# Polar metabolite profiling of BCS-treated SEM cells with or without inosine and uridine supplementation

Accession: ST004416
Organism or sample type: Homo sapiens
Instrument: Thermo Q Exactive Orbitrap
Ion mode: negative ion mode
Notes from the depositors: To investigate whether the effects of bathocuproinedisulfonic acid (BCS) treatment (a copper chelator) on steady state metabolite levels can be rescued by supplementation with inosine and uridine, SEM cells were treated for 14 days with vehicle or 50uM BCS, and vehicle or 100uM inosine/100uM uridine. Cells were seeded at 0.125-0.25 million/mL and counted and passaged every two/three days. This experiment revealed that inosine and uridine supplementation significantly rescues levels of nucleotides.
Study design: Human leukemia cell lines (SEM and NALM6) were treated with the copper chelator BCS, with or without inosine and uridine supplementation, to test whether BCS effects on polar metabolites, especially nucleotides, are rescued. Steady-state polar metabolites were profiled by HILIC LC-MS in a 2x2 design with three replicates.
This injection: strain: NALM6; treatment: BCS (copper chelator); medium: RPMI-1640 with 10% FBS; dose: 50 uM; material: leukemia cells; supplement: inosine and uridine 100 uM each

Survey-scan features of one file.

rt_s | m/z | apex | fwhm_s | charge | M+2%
548 | 164.057 | 1.3e6 | 21 | - | -
548 | 258.038 | 5.4e5 | 9 | - | -
548 | 166.055 | 3.3e5 | 36 | - | -
548 | 128.000 | 2.5e5 | 15 | - | -
548 | 351.093 | 2.1e5 | 9 | - | -
548 | 108.005 | 1.8e5 | 12 | - | -
548 | 202.073 | 1.7e5 | 8 | - | -
548 | 567.065 | 1.7e5 | 12 | - | -
548 | 379.007 | 1.7e5 | 9 | - | -
548 | 276.044 | 1.7e5 | 12 | - | -
548 | 289.020 | 1.3e5 | 9 | - | -
549 | 168.992 | 1.8e6 | 14 | - | -
549 | 96.970 | 1.7e6 | 28 | - | -
549 | 346.046 | 1.4e6 | 12 | - | -
549 | 103.040 | 2.5e5 | 23 | - | -
549 | 362.993 | 2.1e5 | 21 | - | -
549 | 322.980 | 1.4e5 | 8 | - | -
549 | 185.113 | 1.2e5 | 7 | - | -
550 | 613.142 | 5.7e5 | 15 | - | -
550 | 117.016 | 3.6e5 | 10 | - | -
550 | 117.017 | 2.7e5 | 6 | - | -
550 | 142.016 | 1.7e5 | 8 | - | -
550 | 377.072 | 1.6e5 | 8 | - | -
551 | 366.057 | 7.2e5 | 10 | - | -
551 | 183.972 | 5.7e5 | 22 | - | -
551 | 129.016 | 5.2e5 | 14 | - | -
551 | 583.025 | 3.4e5 | 22 | - | -
551 | 128.981 | 2.4e5 | 8 | - | -
551 | 326.188 | 1.9e5 | 9 | - | -
551 | 191.057 | 1.8e5 | 10 | - | -
551 | 123.010 | 1.7e5 | 13 | - | -
553 | 379.028 | 1.9e6 | 14 | 1 | -
553 | 147.037 | 6.9e5 | 16 | - | -
553 | 519.053 | 5.0e5 | 15 | - | -
553 | 382.965 | 2.9e5 | 30 | - | -
553 | 72.017 | 8.7e4 | 7 | - | -
554 | 75.009 | 1.8e6 | 7 | - | -
554 | 281.028 | 3.3e5 | 18 | - | -
554 | 191.008 | 3.3e5 | 16 | - | -
554 | 156.003 | 1.6e5 | 7 | - | -
555 | 191.011 | 1.1e6 | 15 | - | -
555 | 253.050 | 9.3e5 | 13 | - | -
555 | 147.025 | 7.7e5 | 10 | - | -
555 | 146.983 | 4.1e5 | 24 | - | -
555 | 479.085 | 3.6e5 | 29 | - | -
555 | 208.047 | 3.2e5 | 21 | - | -
555 | 406.993 | 3.0e5 | 10 | - | -
555 | 200.998 | 2.2e5 | 16 | - | -
555 | 102.263 | 1.2e5 | 14 | - | -
556 | 231.051 | 6.8e5 | 14 | - | -
556 | 755.079 | 5.4e5 | 12 | - | -
556 | 291.083 | 5.4e5 | 16 | - | -
556 | 191.092 | 4.5e5 | 16 | - | -
556 | 412.051 | 3.6e5 | 30 | - | -
556 | 361.039 | 3.0e5 | 20 | - | -
556 | 251.018 | 2.6e5 | 16 | - | -
556 | 294.993 | 2.5e5 | 14 | - | -
556 | 129.031 | 1.9e5 | 12 | - | -
556 | 169.009 | 1.9e5 | 13 | - | -
556 | 173.519 | 1.7e5 | 7 | - | -
557 | 443.014 | 1.6e6 | 20 | 1 | -
557 | 161.010 | 6.5e5 | 70 | - | -
557 | 227.961 | 5.6e5 | 20 | - | -
557 | 275.125 | 5.2e5 | 13 | - | -
557 | 147.020 | 2.6e5 | 33 | - | -
557 | 601.035 | 2.5e5 | 21 | - | -
558 | 131.025 | 8.6e5 | 24 | - | -
558 | 599.019 | 7.8e5 | 14 | 1 | -
558 | 520.990 | 4.4e5 | 13 | - | -
558 | 579.060 | 3.2e5 | 13 | - | -
558 | 426.069 | 2.9e5 | 33 | - | -
558 | 191.038 | 2.5e5 | 14 | - | -
558 | 422.075 | 2.5e5 | 15 | - | -
558 | 689.122 | 2.1e5 | 9 | - | -
560 | 131.000 | 1.3e6 | 22 | - | -
560 | 635.042 | 6.7e5 | 14 | 1 | -
560 | 129.025 | 6.3e5 | 26 | - | -
560 | 385.052 | 5.8e5 | 8 | - | -
560 | 561.050 | 3.5e5 | 15 | - | -
560 | 242.177 | 2.4e5 | 17 | - | -
560 | 619.082 | 2.3e5 | 10 | - | -
560 | 256.236 | 2.2e5 | 33 | - | -
560 | 240.052 | 1.5e5 | 16 | - | -
561 | 152.982 | 9.2e5 | 25 | - | -
561 | 393.037 | 9.0e5 | 21 | - | -
561 | 586.992 | 5.2e5 | 10 | - | -
561 | 343.029 | 4.2e5 | 21 | - | -
561 | 559.097 | 4.2e5 | 15 | - | -
561 | 461.024 | 4.0e5 | 15 | - | -
561 | 213.002 | 2.8e5 | 25 | - | -
561 | 487.020 | 1.9e5 | 6 | - | -
561 | 377.072 | 1.3e5 | 8 | - | -
562 | 173.017 | 1.5e6 | 15 | - | -
562 | 217.016 | 8.9e5 | 28 | - | -
562 | 423.039 | 8.8e5 | 18 | - | -
562 | 140.013 | 8.7e5 | 24 | - | -
562 | 617.032 | 8.2e5 | 18 | 1 | -
562 | 601.070 | 6.1e5 | 7 | - | -
562 | 405.029 | 4.7e5 | 22 | - | -
562 | 258.985 | 4.6e5 | 8 | - | -
